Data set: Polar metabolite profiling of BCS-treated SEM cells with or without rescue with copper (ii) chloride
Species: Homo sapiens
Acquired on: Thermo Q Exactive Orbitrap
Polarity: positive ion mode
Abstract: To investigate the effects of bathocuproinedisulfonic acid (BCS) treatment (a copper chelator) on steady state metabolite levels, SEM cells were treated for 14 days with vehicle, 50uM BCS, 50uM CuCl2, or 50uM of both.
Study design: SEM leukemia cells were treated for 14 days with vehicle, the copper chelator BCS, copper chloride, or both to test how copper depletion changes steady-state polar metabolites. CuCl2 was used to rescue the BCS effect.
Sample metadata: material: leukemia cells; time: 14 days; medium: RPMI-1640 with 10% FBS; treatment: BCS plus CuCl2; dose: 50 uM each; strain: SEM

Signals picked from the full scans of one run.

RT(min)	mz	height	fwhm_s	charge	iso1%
8.25	221.042	2.0e5	7	-	-
8.25	134.019	1.7e5	9	-	-
8.25	265.103	1.6e5	16	-	-
8.25	158.081	1.6e5	19	-	-
8.25	127.050	1.6e5	36	-	-
8.25	283.042	1.4e5	15	-	-
8.25	291.118	1.4e5	25	-	-
8.25	447.345	1.4e5	19	-	-
8.25	193.133	1.4e5	38	-	-
8.25	105.074	1.2e5	31	-	-
8.27	501.053	8.3e5	12	-	-
8.27	333.080	7.3e5	10	-	-
8.27	393.049	6.7e5	9	-	-
8.27	182.027	5.4e5	27	-	-
8.27	263.000	4.9e5	7	-	-
8.27	283.049	4.1e5	12	-	-
8.27	167.034	3.7e5	21	-	-
8.27	287.043	3.6e5	13	-	-
8.27	197.056	3.4e5	16	-	-
8.27	294.082	3.4e5	16	-	-
8.27	200.113	3.3e5	6	-	-
8.27	495.061	3.2e5	10	-	-
8.27	552.060	2.9e5	9	-	-
8.27	258.058	2.9e5	13	-	-
8.27	111.044	2.8e5	9	-	-
8.27	382.999	2.8e5	6	-	-
8.27	658.063	2.7e5	9	-	-
8.27	193.047	2.6e5	19	-	-
8.27	384.149	2.6e5	9	-	-
8.27	358.054	2.6e5	12	-	-
8.27	326.088	2.5e5	9	-	-
8.27	336.072	2.4e5	15	-	-
8.27	335.015	2.4e5	10	-	-
8.27	79.450	2.3e5	10	-	-
8.27	85.028	2.3e5	12	-	-
8.27	340.985	2.2e5	6	-	-
8.27	230.006	2.1e5	7	-	-
8.27	149.044	2.1e5	12	-	-
8.27	268.103	1.9e5	10	-	-
8.27	259.092	1.9e5	25	-	-
8.27	662.057	1.6e5	7	-	-
8.27	514.054	1.6e5	7	-	-
8.27	250.988	1.5e5	12	-	-
8.27	274.056	1.5e5	9	-	-
8.27	184.073	1.5e5	21	-	-
8.27	272.075	1.4e5	15	-	-
8.27	139.075	1.4e5	12	-	-
8.27	239.066	1.4e5	22	-	-
8.27	195.076	1.3e5	28	-	-
8.27	172.097	1.3e5	32	-	-
8.27	112.039	1.2e5	41	-	-
8.27	79.672	1.2e5	7	-	-
8.30	148.060	8.7e5	21	-	-
8.30	179.040	8.4e5	10	-	-
8.30	342.043	8.4e5	12	-	-
8.30	129.055	8.2e5	7	-	-
8.30	200.055	8.2e5	9	-	-
8.30	497.059	8.2e5	12	-	-
8.30	239.139	8.1e5	18	1	18
8.30	190.071	8.0e5	19	-	-
8.30	177.043	7.9e5	12	-	-
8.30	215.055	7.7e5	24	-	-
8.30	305.001	7.6e5	9	-	-
8.30	280.102	7.5e5	10	-	-
8.30	391.052	6.7e5	12	-	-
8.30	245.065	6.7e5	9	-	-
8.30	285.046	6.5e5	12	-	-
8.30	227.055	6.4e5	9	-	-
8.30	155.034	6.4e5	9	-	-
8.30	707.070	6.3e5	12	-	-
8.30	236.014	6.2e5	21	-	-
8.30	315.173	6.2e5	7	-	-
8.30	146.045	6.1e5	9	-	-
8.30	166.071	6.0e5	19	-	-
8.30	146.165	5.8e5	25	-	-
8.30	208.081	5.7e5	16	-	-
8.30	278.086	5.6e5	9	-	-
8.30	442.058	5.5e5	12	-	-
8.30	173.044	5.4e5	9	-	-
8.30	215.066	5.1e5	12	-	-
8.30	197.045	5.0e5	10	-	-
8.30	245.077	5.0e5	29	-	-
8.30	450.046	4.7e5	7	-	-
8.30	191.066	4.7e5	16	-	-
8.30	185.044	4.6e5	18	-	-
8.30	288.055	4.6e5	7	-	-
8.30	248.076	4.6e5	13	-	-
8.30	257.048	4.6e5	7	-	-
8.30	209.044	4.5e5	9	-	-
8.30	503.050	4.5e5	9	-	-
8.30	353.098	4.4e5	7	-	-
8.30	360.967	4.2e5	7	-	-
8.30	210.061	4.1e5	21	-	-
8.30	293.097	4.0e5	10	-	-
8.30	257.077	3.9e5	34	-	-
8.30	395.045	3.8e5	9	-	-
8.30	142.050	3.8e5	24	-	-
8.30	259.043	3.8e5	9	-	-
8.30	147.065	3.6e5	7	-	-
8.30	125.034	3.6e5	9	-	-
8.30	194.085	3.6e5	15	-	-
8.30	359.012	3.5e5	7	-	-
8.30	275.076	3.5e5	10	-	-
8.30	164.055	3.5e5	21	-	-
8.30	260.076	3.4e5	15	-	-
8.30	185.027	3.4e5	6	-	-
8.30	221.065	3.4e5	9	-	-
8.30	231.049	3.3e5	9	-	-
8.30	140.034	3.2e5	9	-	-
8.30	230.066	3.2e5	22	-	-
8.30	276.071	3.2e5	22	-	-
8.30	293.038	3.0e5	10	-	-
8.30	285.071	2.9e5	10	-	-
8.30	206.066	2.9e5	19	-	-
8.30	312.092	2.9e5	7	-	-
8.30	157.049	2.8e5	6	-	-
8.30	263.076	2.8e5	7	-	-
8.30	79.229	2.8e5	10	-	-
8.30	181.037	2.7e5	12	-	-
8.30	389.055	2.6e5	10	-	-
8.30	213.094	2.6e5	13	-	-
8.30	554.054	2.5e5	9	-	-
8.30	355.063	2.5e5	10	-	-
8.30	243.047	2.5e5	33	-	-
8.30	338.341	2.3e5	7	-	-
8.30	154.050	2.3e5	12	-	-
8.30	472.128	2.3e5	16	-	-
8.30	293.010	2.3e5	7	-	-
8.30	308.097	2.3e5	9	-	-
8.30	322.076	2.2e5	18	-	-
8.30	219.057	2.2e5	19	-	-
8.30	162.040	2.2e5	9	-	-
8.30	179.034	2.2e5	6	-	-
8.30	605.061	2.2e5	9	-	-
8.30	139.039	2.1e5	13	-	-
8.30	375.088	2.1e5	10	-	-
8.30	79.007	2.1e5	10	-	-
8.30	261.072	2.1e5	13	-	-
8.30	226.092	2.1e5	6	-	-
8.30	117.070	2.1e5	6	-	-
8.30	242.066	2.0e5	22	-	-
8.30	145.061	2.0e5	25	-	-
8.30	254.085	2.0e5	10	-	-
8.30	607.058	2.0e5	9	-	-
8.30	418.960	1.9e5	12	-	-
8.30	304.085	1.9e5	12	-	-
8.30	161.056	1.9e5	13	-	-
8.30	188.092	1.9e5	22	-	-
8.30	138.055	1.9e5	18	-	-
8.30	266.087	1.9e5	19	-	-
8.30	351.009	1.9e5	12	-	-
8.30	234.061	1.9e5	6	-	-
8.30	413.125	1.9e5	7	-	-
8.30	264.071	1.9e5	22	-	-
8.30	550.063	1.8e5	6	-	-
8.30	113.107	1.8e5	142	-	-
8.30	367.004	1.8e5	13	-	-
8.30	296.096	1.8e5	16	-	-
8.30	176.055	1.8e5	13	-	-
8.30	344.040	1.7e5	10	-	-
8.30	301.053	1.7e5	22	-	-
8.30	201.040	1.7e5	7	-	-
8.30	317.085	1.7e5	7	-	-
8.30	168.069	1.6e5	21	-	-
8.30	95.060	1.6e5	31	-	-
8.30	124.039	1.6e5	25	-	-
8.30	434.933	1.6e5	9	-	-
8.30	269.077	1.6e5	7	-	-
8.30	129.139	1.5e5	22	-	-
8.30	406.130	1.5e5	12	-	-
8.30	227.183	1.4e5	49	-	-
8.30	320.096	1.4e5	9	-	-
8.30	290.086	1.4e5	24	-	-
8.30	305.058	1.4e5	16	-	-
8.30	342.102	1.3e5	12	-	-
8.30	304.102	1.3e5	13	-	-
8.30	502.243	1.2e5	16	-	-
8.32	202.071	8.2e5	10	-	-
8.32	212.056	7.9e5	12	-	-
8.32	199.071	7.4e5	12	-	-
8.32	156.029	6.0e5	9	-	-
8.32	143.034	4.8e5	10	-	-
8.32	262.092	4.5e5	19	-	-
8.32	319.041	4.5e5	9	-	-
8.32	233.066	4.4e5	12	-	-
8.32	212.087	4.3e5	13	-	-
8.32	246.061	3.9e5	9	-	-
8.32	181.061	3.8e5	10	-	-
8.32	283.078	3.7e5	9	-	-
8.32	147.076	3.4e5	21	-	-
8.32	315.069	3.1e5	16	-	-
8.32	100.112	3.0e5	44	-	-
8.32	322.008	2.8e5	10	-	-
8.32	287.075	2.7e5	7	-	-
8.32	273.058	2.4e5	22	-	-
8.32	144.066	2.3e5	28	-	-
8.32	100.039	2.2e5	12	-	-
8.32	114.055	2.2e5	13	-	-
8.32	216.087	2.2e5	16	-	-
8.32	297.058	2.1e5	10	-	-
8.32	257.066	2.0e5	9	-	-
8.32	180.087	2.0e5	19	-	-
8.32	154.086	2.0e5	22	-	-
8.32	430.089	2.0e5	13	-	-
8.32	276.195	1.9e5	15	-	-
8.32	383.216	1.9e5	24	-	-
8.32	286.103	1.9e5	9	-	-
8.32	176.092	1.8e5	28	-	-
8.32	299.074	1.8e5	9	-	-
8.32	212.081	1.7e5	12	-	-
8.32	177.087	1.7e5	12	-	-
8.32	170.045	1.7e5	13	-	-
8.32	388.064	1.7e5	21	-	-
8.32	158.165	1.7e5	15	-	-
8.32	313.175	1.7e5	21	-	-
8.32	472.238	1.6e5	10	-	-
8.32	400.242	1.5e5	28	-	-
8.32	449.037	1.5e5	13	-	-
8.32	331.064	1.5e5	7	-	-
8.32	251.988	1.4e5	18	-	-
8.32	121.028	1.4e5	16	-	-
8.32	289.053	1.3e5	9	-	-
8.35	263.087	4.9e5	16	-	-
8.35	189.087	4.9e5	16	-	-
8.35	118.050	3.5e5	13	-	-
8.35	238.092	3.2e5	35	-	-
8.35	174.998	1.6e5	7	-	-
8.35	321.092	1.5e5	25	-	-
8.37	196.073	7.1e5	10	-	-
8.37	258.110	5.4e5	15	-	-
8.37	810.128	4.3e5	12	1	31
8.37	117.113	4.2e5	16	-	-
8.37	153.090	2.8e5	18	-	-
8.37	275.135	1.2e5	12	-	-
8.42	236.113	7.8e4	7	-	-
8.44	277.102	7.9e5	21	1	11
8.44	106.086	3.7e5	37	-	-
8.44	322.105	2.2e5	9	-	-
8.44	341.058	1.2e5	9	-	-
8.44	230.113	1.0e5	13	-	-
8.44	156.102	8.4e4	16	-	-
8.44	144.102	7.1e4	8	-	-
8.47	162.076	6.4e5	19	-	-
8.47	213.087	4.4e5	12	-	-
8.47	302.097	4.2e5	16	-	-
8.47	123.989	2.4e5	15	-	-
8.47	236.150	1.5e5	12	-	-
8.47	552.038	1.4e5	18	-	-
8.47	246.108	1.0e5	13	-	-
8.47	161.107	8.0e4	15	-	-
8.49	314.084	3.5e5	9	-	-
8.49	666.129	3.0e5	12	1	26
8.49	134.045	1.8e5	24	-	-
8.49	185.963	1.3e5	12	-	-
8.49	291.068	1.2e5	12	-	-
8.49	308.133	7.3e4	8	-	-
8.49	281.105	6.5e4	8	-	-
8.52	247.140	8.3e5	12	1	10
8.52	261.058	3.7e5	18	-	-
8.52	301.031	1.6e5	9	-	-
8.52	413.021	6.7e4	13	-	-
8.52	143.995	6.5e4	11	-	-
8.52	89.071	6.4e4	12	-	-
8.54	183.076	2.4e5	15	-	-
8.54	275.124	1.3e5	9	-	-
8.54	398.063	1.0e5	12	-	-
8.54	141.051	8.6e4	10	-	-
8.54	435.218	7.2e4	10	-	-
8.54	173.165	6.9e4	7	-	-
8.54	370.166	6.3e4	10	-	-
8.54	220.095	6.1e4	10	-	-
8.57	231.047	3.1e5	9	-	-
8.57	193.155	1.1e5	42	-	-
8.57	367.092	9.8e4	19	-	-
8.57	563.108	8.8e4	7	-	-
8.57	129.147	6.6e4	16	-	-
8.59	332.094	7.1e5	10	1	13
8.59	205.118	2.2e5	12	-	-
8.59	191.103	2.0e5	10	-	-
8.59	187.108	1.9e5	10	-	-
8.59	415.083	1.1e5	9	-	-
8.59	346.123	1.0e5	9	-	-
8.59	237.108	8.6e4	13	-	-
8.59	382.133	7.8e4	10	-	-
8.59	273.072	7.7e4	7	-	-
8.62	293.010	6.7e5	9	-	-
8.62	211.019	5.5e5	22	-	-
8.62	192.086	3.6e5	30	-	-
8.62	467.042	2.1e5	16	-	-
8.62	370.986	1.9e5	12	-	-
8.62	292.014	1.6e5	19	-	-
8.62	348.068	1.5e5	9	-	-
8.62	308.984	1.3e5	6	-	-
8.64	274.092	6.1e5	13	-	-
8.64	288.055	5.5e5	15	-	-
8.64	292.102	4.0e5	10	-	-
8.64	302.086	2.0e5	12	-	-
8.64	287.058	1.7e5	15	-	-
8.64	401.212	1.6e5	18	-	-
8.64	149.034	1.3e5	9	-	-
8.64	111.055	8.5e4	19	-	-
8.64	95.102	6.2e4	16	-	-
8.67	167.045	3.4e5	9	-	-
8.67	459.149	2.9e5	7	-	-
8.67	393.101	2.7e5	9	-	-
8.67	203.103	2.3e5	13	-	-
8.67	441.170	2.3e5	7	-	-
8.67	378.046	1.6e5	9	-	-
8.67	464.159	1.5e5	7	-	-
8.67	377.052	1.3e5	15	-	-
8.67	294.099	1.1e5	6	-	-
8.67	212.106	1.1e5	12	-	-
8.67	395.993	9.4e4	70	-	-
8.67	213.094	8.1e4	6	-	-
8.67	350.106	6.6e4	12	-	-
8.69	465.155	6.8e5	7	-	-
8.69	197.056	6.2e5	9	-	-
8.69	379.028	5.6e5	10	-	-
8.69	379.043	5.2e5	9	-	-
8.69	362.073	5.1e5	9	-	-
8.69	357.118	4.8e5	9	-	-
8.69	124.073	4.4e5	10	-	-
8.69	305.066	3.7e5	7	-	-
8.69	185.056	3.5e5	10	-	-
8.69	397.039	3.1e5	12	-	-
8.69	255.058	2.8e5	13	-	-
8.69	374.073	2.6e5	7	-	-
8.69	537.102	2.5e5	10	-	-
8.69	407.108	2.3e5	7	-	-
8.69	475.017	2.2e5	9	-	-
8.69	297.134	1.6e5	219	-	-
8.69	476.105	1.6e5	6	-	-
8.69	521.119	1.5e5	9	-	-
8.69	384.054	1.5e5	12	-	-
8.69	323.077	1.3e5	9	-	-
8.69	204.044	1.2e5	30	-	-
8.69	168.069	1.2e5	13	-	-
8.69	506.256	1.1e5	43	-	-
8.69	317.180	1.1e5	9	-	-
8.69	392.084	1.1e5	7	-	-
8.69	121.063	1.0e5	7	-	-
8.69	357.059	9.9e4	9	-	-
8.69	788.608	8.9e4	10	-	-
8.69	272.076	8.5e4	9	-	-
8.69	252.997	8.1e4	16	-	-
8.69	316.176	7.3e4	18	-	-
8.72	149.044	4.2e5	9	-	-
8.72	366.131	3.3e5	10	-	-
8.72	184.081	3.2e5	9	-	-
8.72	233.113	3.0e5	10	-	-
8.72	332.146	2.0e5	10	-	-
8.72	179.037	1.6e5	6	-	-
8.72	470.061	1.5e5	6	-	-
8.72	401.024	1.3e5	15	-	-
8.72	161.092	1.2e5	9	-	-
8.72	524.160	1.2e5	9	-	-
8.72	217.107	1.0e5	50	-	-
8.72	304.113	1.0e5	7	-	-
8.72	137.096	9.4e4	9	-	-
8.72	87.104	8.8e4	42	-	-
8.72	159.113	8.4e4	28	-	-
8.74	385.051	5.2e5	13	-	-
8.74	306.098	4.4e5	9	-	-
8.74	343.152	4.1e5	15	-	-
8.74	196.064	3.8e5	12	-	-
8.74	471.149	3.1e5	10	-	-
8.74	375.197	2.5e5	13	-	-
8.74	303.081	2.3e5	10	-	-
8.74	156.077	1.8e5	10	-	-
8.74	264.071	1.3e5	16	-	-
8.74	446.127	1.2e5	12	-	-
8.74	612.976	1.2e5	16	-	-
8.74	371.048	1.2e5	10	-	-
8.74	426.122	1.1e5	6	-	-
8.74	152.128	1.1e5	33	-	-
8.74	203.062	1.0e5	59	-	-
8.74	462.088	1.0e5	12	-	-
8.74	198.149	9.0e4	40	-	-
8.74	399.047	8.5e4	13	-	-
8.74	73.065	7.9e4	67	-	-
8.77	132.058	4.8e5	10	-	-
8.77	132.085	3.6e5	9	-	-
8.77	390.059	3.3e5	16	-	-
8.77	98.984	2.2e5	7	-	-
8.77	430.134	1.8e5	7	-	-
8.77	794.504	1.7e5	15	-	-
8.77	132.805	1.7e5	12	-	-
8.77	168.065	1.5e5	22	-	-
8.77	131.332	1.5e5	13	-	-
8.77	152.016	1.2e5	40	-	-
8.77	270.110	1.1e5	12	-	-
8.77	226.071	1.0e5	22	-	-
8.79	259.107	7.7e5	15	-	-
8.79	251.124	4.4e5	16	-	-
8.79	722.505	2.9e5	31	-	-
8.79	86.096	2.2e5	6	-	-
8.79	431.145	1.5e5	12	-	-
8.79	383.216	1.3e5	16	-	-
8.79	226.993	1.2e5	19	-	-
8.79	118.065	1.2e5	22	-	-
